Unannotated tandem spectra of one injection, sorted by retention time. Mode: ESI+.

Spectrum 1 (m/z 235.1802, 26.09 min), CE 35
<peaks>
86.021 [100.0];
87.078 [5.5]
</peaks>

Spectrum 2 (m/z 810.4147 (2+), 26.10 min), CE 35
<peaks>
308.252 [4.5];
555.332 [3.1];
665.945 [17.6];
666.617 [10.9];
679.749 [49.9];
680.481 [48.5];
681.433 [3.9];
722.312 [13.5];
723.015 [8.8];
727.336 [3.9];
728.219 [6.2];
736.340 [100.0];
737.075 [76.5];
737.997 [4.8];
780.280 [3.1];
788.006 [25.4];
788.984 [5.4];
793.420 [10.4];
794.163 [4.2];
994.411 [6.7];
995.444 [3.5];
1065.377 [14.4];
1066.503 [8.5];
1164.486 [34.4];
1165.479 [14.8];
1166.525 [4.6];
1221.516 [12.5];
1222.457 [9.3]
</peaks>

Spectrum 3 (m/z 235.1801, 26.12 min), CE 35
<peaks>
86.050 [100.0];
87.146 [5.2]
</peaks>

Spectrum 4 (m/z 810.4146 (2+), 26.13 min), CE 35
<peaks>
308.143 [5.1];
456.190 [3.9];
538.340 [3.0];
666.043 [25.7];
666.964 [5.6];
680.054 [88.0];
680.984 [16.1];
682.107 [3.0];
722.614 [24.6];
723.382 [4.7];
727.704 [11.3];
728.657 [3.9];
736.362 [100.0];
737.085 [78.8];
780.348 [3.5];
788.040 [23.5];
788.948 [3.8];
793.148 [13.1];
794.050 [4.2];
994.614 [5.0];
1065.475 [14.8];
1066.482 [6.4];
1164.514 [31.5];
1165.550 [23.8];
1166.641 [5.8];
1221.533 [13.6];
1222.547 [6.7];
1223.501 [4.2]
</peaks>

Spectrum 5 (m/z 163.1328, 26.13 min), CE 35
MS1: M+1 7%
<peaks>
56.976 [1.2];
83.041 [1.1];
89.000 [27.7];
100.988 [9.6];
106.970 [100.0];
117.075 [1.3];
120.952 [1.4];
131.100 [1.5];
135.060 [1.6];
145.069 [14.5]
</peaks>

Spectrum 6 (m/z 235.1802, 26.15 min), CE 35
<peaks>
86.090 [100.0];
87.113 [6.2]
</peaks>

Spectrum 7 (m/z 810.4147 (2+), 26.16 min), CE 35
<peaks>
308.191 [4.4];
439.254 [3.4];
456.277 [3.5];
538.177 [3.2];
666.088 [21.7];
666.909 [4.1];
671.188 [2.6];
680.060 [87.5];
681.036 [10.1];
722.456 [16.1];
723.093 [11.4];
727.841 [8.4];
736.330 [100.0];
737.183 [82.7];
788.118 [21.8];
788.995 [7.8];
793.210 [11.5];
794.068 [6.3];
994.420 [7.7];
995.531 [4.1];
1065.614 [14.9];
1066.505 [6.3];
1136.528 [2.5];
1164.514 [33.1];
1165.497 [19.0];
1166.567 [5.9];
1221.487 [14.9];
1222.628 [9.0]
</peaks>

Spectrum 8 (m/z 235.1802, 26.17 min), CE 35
<peaks>
86.026 [100.0];
87.132 [4.9]
</peaks>

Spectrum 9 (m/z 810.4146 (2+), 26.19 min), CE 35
<peaks>
308.198 [2.4];
421.262 [1.7];
439.130 [1.8];
456.261 [1.8];
666.156 [15.5];
667.021 [2.0];
679.846 [33.7];
680.528 [24.1];
722.100 [1.7];
722.813 [13.0];
727.775 [5.2];
736.561 [100.0];
737.497 [9.9];
780.449 [1.7];
788.092 [15.2];
788.975 [3.9];
792.816 [2.0];
793.562 [8.7];
994.401 [4.0];
1065.474 [6.8];
1066.547 [4.9];
1164.515 [18.0];
1165.607 [11.3];
1166.565 [1.9];
1221.558 [7.8];
1222.611 [5.0];
1223.532 [1.5];
1359.585 [1.6]
</peaks>

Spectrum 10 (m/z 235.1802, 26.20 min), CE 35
<peaks>
86.029 [100.0];
87.151 [5.2]
</peaks>

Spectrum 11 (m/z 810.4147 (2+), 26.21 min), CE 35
<peaks>
308.235 [1.6];
538.172 [1.6];
666.052 [15.7];
666.959 [3.1];
671.082 [1.9];
680.016 [54.6];
681.014 [8.5];
722.633 [14.0];
723.477 [1.7];
727.724 [4.4];
728.446 [1.5];
736.573 [100.0];
737.508 [11.6];
788.179 [18.1];
792.736 [2.1];
793.515 [7.5];
994.315 [5.7];
995.306 [1.7];
1065.403 [7.9];
1066.506 [4.3];
1067.626 [1.5];
1136.511 [1.7];
1164.484 [19.3];
1165.541 [14.2];
1166.646 [3.4];
1221.496 [8.4];
1222.488 [4.2];
1223.668 [2.4]
</peaks>

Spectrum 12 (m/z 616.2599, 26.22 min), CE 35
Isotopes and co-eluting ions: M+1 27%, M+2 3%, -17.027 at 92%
<peaks>
187.113 [1.2];
333.175 [7.0];
350.724 [6.8];
376.859 [1.4];
395.073 [4.3];
416.798 [1.4];
556.870 [1.3];
562.761 [4.1];
580.676 [6.4];
598.820 [100.0]
</peaks>

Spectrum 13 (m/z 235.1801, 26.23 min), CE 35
<peaks>
86.037 [100.0];
87.140 [5.1]
</peaks>

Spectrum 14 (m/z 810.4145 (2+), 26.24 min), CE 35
<peaks>
308.148 [4.6];
456.192 [4.8];
665.825 [16.8];
666.535 [14.4];
671.308 [6.0];
679.700 [58.1];
680.575 [56.1];
722.604 [21.9];
723.552 [6.1];
727.563 [10.0];
728.360 [5.6];
735.828 [12.2];
736.438 [100.0];
737.046 [96.7];
787.869 [16.7];
788.567 [17.7];
793.095 [11.9];
793.999 [7.2];
994.417 [7.0];
995.336 [3.1];
1065.436 [13.0];
1066.467 [8.9];
1164.516 [30.8];
1165.490 [21.7];
1166.484 [5.3];
1221.494 [15.7];
1222.437 [9.7];
1223.415 [5.2]
</peaks>

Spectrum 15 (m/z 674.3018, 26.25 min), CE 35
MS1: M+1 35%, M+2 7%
<peaks>
233.211 [8.8];
283.045 [9.5];
297.220 [12.2];
310.987 [23.2];
357.111 [3.1];
374.987 [28.1];
384.891 [3.5];
393.049 [15.5];
430.743 [12.2];
440.664 [52.7];
441.316 [4.4];
455.456 [3.7];
458.768 [22.6];
476.077 [15.5];
476.714 [83.5];
477.428 [3.9];
484.379 [3.5];
493.310 [11.8];
493.925 [18.5];
494.744 [100.0];
516.035 [3.2];
553.181 [4.2];
555.232 [3.9];
560.954 [3.4];
561.770 [4.0];
641.251 [27.5];
642.390 [23.6];
656.300 [8.2]
</peaks>

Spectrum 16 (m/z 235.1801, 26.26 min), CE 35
<peaks>
86.026 [100.0];
87.067 [5.2]
</peaks>

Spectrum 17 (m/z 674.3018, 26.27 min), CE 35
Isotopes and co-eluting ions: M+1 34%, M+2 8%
<peaks>
237.183 [1.2];
283.059 [3.4];
301.175 [1.2];
311.070 [5.6];
328.988 [1.9];
357.015 [7.6];
375.183 [13.7];
392.437 [1.6];
393.153 [11.1];
413.128 [1.3];
430.798 [8.3];
440.750 [30.9];
448.794 [1.0];
456.931 [1.2];
457.831 [2.7];
458.775 [16.2];
475.351 [4.1];
476.034 [7.8];
476.802 [65.5];
492.319 [1.3];
493.099 [4.0];
494.569 [100.0]
</peaks>

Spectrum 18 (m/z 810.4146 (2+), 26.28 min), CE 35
<peaks>
308.184 [3.2];
421.285 [1.1];
439.228 [1.9];
456.280 [2.3];
538.359 [2.1];
609.406 [1.2];
626.357 [2.0];
665.806 [13.7];
666.427 [3.9];
679.926 [61.4];
681.158 [1.1];
722.565 [15.6];
727.367 [2.8];
727.972 [2.4];
735.816 [5.9];
736.512 [100.0];
787.998 [18.0];
793.464 [9.8];
801.595 [6.7];
994.449 [5.7];
1065.457 [12.5];
1066.452 [2.8];
1136.491 [1.5];
1164.497 [25.6];
1165.558 [7.0];
1221.491 [11.8];
1222.605 [3.9];
1358.622 [1.6]
</peaks>

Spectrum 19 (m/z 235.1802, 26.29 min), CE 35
<peaks>
86.066 [100.0];
87.123 [4.5]
</peaks>

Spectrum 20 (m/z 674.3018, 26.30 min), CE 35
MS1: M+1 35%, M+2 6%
<peaks>
283.176 [3.7];
311.102 [5.9];
329.187 [1.8];
357.098 [8.0];
375.129 [14.7];
392.959 [13.1];
413.075 [2.2];
430.945 [8.7];
440.802 [34.5];
448.721 [1.3];
457.820 [2.7];
458.712 [17.8];
475.087 [2.9];
476.026 [12.1];
476.768 [69.3];
493.537 [10.3];
494.580 [100.0];
641.355 [2.1]
</peaks>

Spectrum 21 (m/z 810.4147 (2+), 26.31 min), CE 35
<peaks>
308.233 [2.2];
421.294 [1.5];
456.271 [1.5];
538.314 [1.7];
626.274 [1.5];
665.892 [13.7];
666.546 [2.2];
671.041 [1.5];
679.799 [42.2];
680.407 [11.8];
722.518 [14.0];
727.489 [3.3];
728.143 [2.4];
736.487 [100.0];
787.911 [15.1];
788.542 [5.1];
792.718 [3.7];
793.415 [5.5];
801.733 [6.8];
994.449 [5.3];
1065.494 [11.0];
1066.615 [2.3];
1136.522 [1.8];
1164.507 [22.4];
1165.659 [5.9];
1221.586 [12.5];
1222.596 [3.8];
1358.757 [1.8]
</peaks>

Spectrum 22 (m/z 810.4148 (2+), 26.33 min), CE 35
<peaks>
308.212 [2.2];
421.255 [1.4];
439.128 [1.4];
456.233 [2.2];
538.274 [2.2];
666.088 [15.5];
666.961 [2.6];
679.834 [31.2];
680.495 [32.8];
722.354 [9.2];
723.082 [7.9];
727.936 [7.0];
736.564 [100.0];
737.473 [9.7];
787.841 [9.3];
788.573 [8.2];
793.190 [7.1];
794.089 [2.6];
994.436 [4.4];
995.444 [2.0];
1065.511 [9.2];
1066.521 [4.2];
1164.502 [20.3];
1165.532 [11.0];
1166.453 [3.2];
1221.525 [9.9];
1222.509 [5.4];
1223.569 [2.3]
</peaks>

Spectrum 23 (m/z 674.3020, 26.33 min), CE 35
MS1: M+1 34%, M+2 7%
<peaks>
219.196 [2.3];
283.189 [2.5];
297.153 [3.5];
299.041 [2.1];
308.697 [2.4];
345.191 [2.8];
357.138 [6.2];
375.110 [8.9];
393.019 [3.7];
412.898 [2.5];
431.038 [7.6];
440.309 [15.3];
441.191 [8.0];
458.212 [5.1];
458.864 [5.5];
476.665 [38.9];
493.535 [4.6];
494.535 [40.8];
516.250 [2.2];
518.179 [3.8];
545.419 [1.8];
597.444 [1.9];
598.355 [3.2];
629.319 [2.8];
640.601 [2.2];
641.247 [100.0];
642.287 [81.9];
655.524 [2.5]
</peaks>

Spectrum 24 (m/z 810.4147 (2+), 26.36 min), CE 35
<peaks>
308.301 [5.7];
439.240 [2.8];
666.108 [25.2];
666.994 [4.2];
671.299 [2.7];
680.005 [86.0];
681.027 [14.2];
722.631 [24.0];
723.505 [4.4];
727.297 [3.9];
728.137 [9.0];
736.376 [100.0];
737.041 [78.5];
788.102 [25.2];
788.919 [5.6];
792.561 [3.1];
793.327 [7.7];
793.979 [5.3];
994.546 [8.1];
1065.466 [11.3];
1066.486 [7.0];
1164.568 [30.1];
1165.535 [15.8];
1166.504 [5.2];
1221.530 [13.7];
1222.575 [7.6];
1223.435 [3.2];
1358.602 [2.6]
</peaks>

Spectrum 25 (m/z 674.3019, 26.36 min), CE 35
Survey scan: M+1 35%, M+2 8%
<peaks>
219.197 [2.3];
227.268 [1.1];
233.102 [1.4];
283.089 [1.6];
297.178 [1.5];
299.055 [1.5];
311.066 [1.1];
375.093 [3.9];
392.989 [1.3];
440.104 [6.1];
440.951 [4.6];
458.497 [4.5];
463.268 [1.2];
475.339 [2.5];
476.109 [2.1];
476.891 [11.5];
494.068 [10.2];
494.889 [8.4];
516.263 [3.2];
517.142 [2.7];
518.373 [3.7];
597.432 [5.5];
598.269 [3.7];
623.551 [2.1];
641.317 [96.8];
642.253 [100.0];
656.141 [4.7];
656.920 [1.2]
</peaks>

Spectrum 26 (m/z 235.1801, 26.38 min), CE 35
<peaks>
86.058 [100.0];
87.051 [5.4]
</peaks>

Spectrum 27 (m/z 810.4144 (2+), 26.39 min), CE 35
<peaks>
308.268 [5.2];
456.215 [4.9];
538.294 [3.4];
666.163 [29.4];
680.038 [91.8];
681.045 [16.5];
722.429 [15.5];
723.156 [11.7];
727.415 [5.2];
728.138 [6.3];
736.358 [100.0];
737.047 [81.9];
780.258 [3.9];
788.110 [29.3];
788.995 [5.3];
792.796 [4.0];
793.485 [8.2];
794.152 [5.1];
994.409 [7.3];
995.382 [4.0];
1065.382 [15.1];
1066.453 [6.5];
1164.522 [31.5];
1165.438 [21.4];
1166.458 [6.0];
1221.536 [14.8];
1222.570 [10.4];
1223.518 [4.0]
</peaks>

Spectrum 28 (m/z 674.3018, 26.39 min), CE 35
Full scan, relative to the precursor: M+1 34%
<peaks>
233.267 [3.4];
297.080 [5.2];
298.277 [1.1];
328.778 [1.1];
345.304 [3.3];
375.191 [1.9];
393.066 [1.2];
412.914 [1.3];
430.785 [1.1];
440.023 [5.0];
440.942 [2.4];
458.362 [3.9];
476.339 [3.7];
476.997 [4.4];
484.254 [1.1];
485.291 [1.7];
494.485 [6.4];
495.254 [1.1];
516.261 [1.5];
516.968 [2.5];
535.010 [1.3];
549.007 [1.4];
598.478 [3.7];
624.096 [1.7];
641.259 [55.5];
642.253 [100.0];
642.934 [1.2];
656.155 [2.3]
</peaks>

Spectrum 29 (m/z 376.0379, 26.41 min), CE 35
<peaks>
307.955 [100.0];
309.060 [4.9]
</peaks>

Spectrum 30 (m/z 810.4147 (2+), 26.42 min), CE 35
<peaks>
308.209 [3.6];
439.252 [2.7];
456.312 [2.6];
666.053 [27.2];
667.038 [4.4];
671.513 [3.2];
680.024 [87.0];
680.995 [14.9];
722.669 [26.7];
723.571 [2.8];
728.195 [8.1];
736.333 [100.0];
737.038 [91.0];
737.999 [4.0];
787.865 [16.6];
788.595 [15.5];
793.154 [12.6];
794.078 [4.7];
994.370 [7.6];
995.504 [3.4];
1065.438 [13.4];
1066.553 [6.5];
1164.547 [27.9];
1165.470 [19.7];
1166.600 [6.7];
1221.523 [12.6];
1222.513 [10.7];
1223.478 [4.5]
</peaks>

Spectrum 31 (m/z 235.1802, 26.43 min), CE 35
<peaks>
86.070 [100.0];
87.121 [5.3]
</peaks>

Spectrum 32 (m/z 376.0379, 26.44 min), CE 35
<peaks>
307.958 [100.0];
309.027 [7.2]
</peaks>

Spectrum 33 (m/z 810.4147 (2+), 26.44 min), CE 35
<peaks>
308.238 [3.1];
456.344 [4.5];
538.135 [2.7];
666.125 [21.1];
667.052 [3.7];
680.048 [75.4];
680.977 [14.2];
722.635 [18.4];
723.640 [3.1];
727.497 [5.1];
728.323 [4.7];
736.433 [100.0];
737.133 [70.7];
788.066 [26.8];
789.022 [3.9];
793.210 [11.9];
794.084 [3.5];
994.451 [5.1];
995.416 [3.6];
1065.418 [9.7];
1066.497 [8.2];
1164.011 [3.5];
1164.634 [26.8];
1165.515 [18.1];
1166.547 [5.6];
1221.485 [10.9];
1222.523 [9.1];
1223.575 [2.6]
</peaks>

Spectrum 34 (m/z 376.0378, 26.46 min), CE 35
<peaks>
307.961 [100.0];
309.065 [7.2]
</peaks>

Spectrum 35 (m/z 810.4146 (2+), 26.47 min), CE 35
<peaks>
308.201 [2.9];
538.338 [1.9];
665.871 [8.3];
666.620 [10.3];
679.803 [33.1];
680.538 [30.7];
681.425 [1.9];
722.610 [14.6];
723.558 [3.2];
727.790 [6.1];
735.951 [2.3];
736.560 [100.0];
737.472 [14.9];
788.110 [13.6];
788.882 [5.4];
793.253 [6.4];
794.005 [3.3];
994.348 [4.4];
995.381 [2.8];
1065.443 [10.4];
1066.540 [3.8];
1136.609 [1.9];
1164.559 [20.5];
1165.553 [12.6];
1166.555 [5.3];
1221.485 [9.6];
1222.554 [6.7];
1223.525 [2.2]
</peaks>

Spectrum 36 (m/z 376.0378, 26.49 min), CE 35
<peaks>
307.978 [100.0];
308.989 [5.4]
</peaks>

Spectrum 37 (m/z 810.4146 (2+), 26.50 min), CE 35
<peaks>
308.150 [3.9];
439.097 [2.8];
538.210 [3.5];
666.055 [20.6];
666.973 [4.6];
671.412 [5.9];
680.040 [87.2];
681.032 [15.0];
722.670 [24.0];
723.432 [3.5];
728.039 [10.8];
736.319 [100.0];
737.056 [87.4];
738.015 [4.3];
787.859 [15.4];
788.553 [13.2];
793.209 [9.7];
794.099 [6.9];
994.432 [8.0];
995.613 [3.2];
1065.409 [14.5];
1066.501 [8.0];
1164.489 [30.3];
1165.512 [18.9];
1166.563 [6.2];
1221.459 [13.9];
1222.454 [11.0];
1223.539 [4.8]
</peaks>

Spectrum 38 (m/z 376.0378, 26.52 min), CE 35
<peaks>
307.950 [100.0];
308.997 [7.5]
</peaks>

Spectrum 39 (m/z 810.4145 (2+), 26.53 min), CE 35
<peaks>
308.258 [1.8];
439.223 [1.8];
665.807 [7.6];
666.532 [7.9];
679.786 [30.7];
680.555 [29.6];
722.669 [14.7];
723.633 [2.0];
727.595 [4.0];
728.519 [2.3];
735.409 [3.3];
736.028 [5.3];
736.702 [100.0];
737.905 [3.5];
788.076 [14.4];
788.897 [2.4];
793.321 [8.2];
794.181 [2.8];
994.336 [4.4];
995.404 [2.2];
1065.476 [8.5];
1066.520 [4.0];
1164.507 [18.0];
1165.530 [10.3];
1166.503 [3.8];
1221.475 [7.9];
1222.527 [5.2];
1223.583 [1.7]
</peaks>

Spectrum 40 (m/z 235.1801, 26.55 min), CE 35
<peaks>
86.042 [100.0];
87.136 [4.9]
</peaks>

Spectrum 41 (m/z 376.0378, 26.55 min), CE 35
<peaks>
307.957 [100.0];
309.062 [7.5]
</peaks>

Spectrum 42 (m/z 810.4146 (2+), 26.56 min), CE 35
<peaks>
308.230 [3.9];
538.295 [3.2];
665.853 [14.4];
666.543 [11.1];
671.239 [3.1];
680.008 [86.1];
681.004 [15.9];
722.638 [19.9];
723.495 [3.7];
727.778 [8.5];
728.620 [3.1];
736.355 [100.0];
737.085 [77.2];
788.169 [27.4];
789.068 [4.6];
793.097 [11.7];
794.055 [4.3];
994.444 [7.6];
995.364 [3.0];
1065.438 [12.9];
1066.440 [8.4];
1164.467 [34.4];
1165.514 [19.4];
1166.474 [4.8];
1221.571 [16.5];
1222.525 [9.1];
1223.495 [3.5];
1358.580 [4.4]
</peaks>

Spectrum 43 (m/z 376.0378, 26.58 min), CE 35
<peaks>
307.930 [100.0];
309.064 [8.2]
</peaks>

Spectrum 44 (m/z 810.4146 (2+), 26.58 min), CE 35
<peaks>
308.209 [2.3];
439.199 [1.6];
456.172 [2.6];
538.306 [1.9];
666.096 [12.7];
666.994 [2.7];
671.180 [1.4];
679.848 [31.0];
680.571 [26.8];
722.364 [6.3];
723.126 [7.7];
727.908 [5.4];
736.583 [100.0];
737.492 [11.5];
787.780 [8.6];
788.515 [9.8];
793.415 [9.1];
801.932 [1.5];
994.457 [4.4];
995.469 [2.0];
1065.481 [7.9];
1066.469 [3.2];
1164.474 [18.3];
1165.553 [11.8];
1166.625 [2.6];
1221.509 [8.5];
1222.582 [5.8];
1358.583 [1.6]
</peaks>

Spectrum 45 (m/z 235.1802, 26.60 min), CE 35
<peaks>
86.072 [100.0];
87.085 [4.7]
</peaks>

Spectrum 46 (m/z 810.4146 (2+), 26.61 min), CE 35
<peaks>
308.171 [2.8];
421.106 [1.9];
456.233 [3.2];
665.584 [2.7];
666.226 [15.5];
679.819 [33.7];
680.560 [25.5];
681.596 [2.7];
722.628 [13.2];
723.416 [3.5];
727.670 [4.8];
728.669 [2.7];
735.736 [4.3];
736.582 [100.0];
737.465 [17.5];
787.784 [7.9];
788.550 [10.4];
792.813 [2.9];
793.615 [6.8];
994.440 [4.3];
1065.366 [7.4];
1066.279 [5.4];
1164.509 [19.1];
1165.522 [12.2];
1166.510 [3.8];
1221.454 [7.6];
1222.532 [6.0];
1223.495 [2.3]
</peaks>

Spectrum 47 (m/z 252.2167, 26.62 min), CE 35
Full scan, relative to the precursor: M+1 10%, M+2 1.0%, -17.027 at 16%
<peaks>
87.062 [2.4];
110.025 [1.6];
124.121 [2.5];
135.884 [2.3];
146.096 [1.5];
152.200 [1.5];
152.914 [1.4];
169.970 [2.6];
187.932 [3.2];
202.253 [1.5];
204.033 [2.7];
207.108 [100.0];
209.159 [1.4];
210.937 [15.0];
215.962 [2.2];
219.157 [1.5];
222.005 [2.0];
228.753 [3.2];
234.119 [20.0];
236.034 [11.6];
236.909 [1.1]
</peaks>

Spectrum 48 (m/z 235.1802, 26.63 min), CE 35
<peaks>
86.064 [100.0];
87.047 [5.4]
</peaks>

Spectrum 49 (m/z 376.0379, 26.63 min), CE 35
<peaks>
307.953 [100.0];
308.975 [9.3]
</peaks>

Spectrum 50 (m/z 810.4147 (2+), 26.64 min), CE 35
<peaks>
308.147 [5.2];
421.285 [3.3];
538.365 [2.9];
666.042 [25.8];
666.920 [3.2];
671.160 [3.6];
680.040 [87.4];
681.050 [14.8];
722.741 [22.7];
727.669 [9.4];
728.408 [4.3];
736.279 [100.0];
737.050 [97.1];
787.840 [14.7];
788.634 [17.6];
792.859 [4.8];
793.598 [8.1];
994.346 [6.5];
995.427 [3.6];
1065.470 [13.0];
1066.436 [8.2];
1164.469 [33.8];
1165.511 [17.2];
1166.528 [5.4];
1221.605 [13.7];
1222.580 [8.6];
1223.553 [3.3];
1358.588 [2.8]
</peaks>

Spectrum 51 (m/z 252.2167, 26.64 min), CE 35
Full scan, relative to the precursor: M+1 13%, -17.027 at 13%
<peaks>
122.085 [1.0];
145.152 [1.2];
164.112 [1.5];
167.196 [1.5];
196.182 [2.1];
197.006 [1.4];
207.116 [100.0];
211.174 [19.5];
213.089 [1.5];
224.015 [4.3];
234.247 [12.2];
236.224 [4.2]
</peaks>

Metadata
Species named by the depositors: Cucurbita maxima
Instrument: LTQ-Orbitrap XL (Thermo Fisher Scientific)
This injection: treatment: raw; tissue: fruit; isolate: KDRI2022_SE67_CM0001; organism: Cucurbita maxima
Title: LC-MS analysis of boiled squash
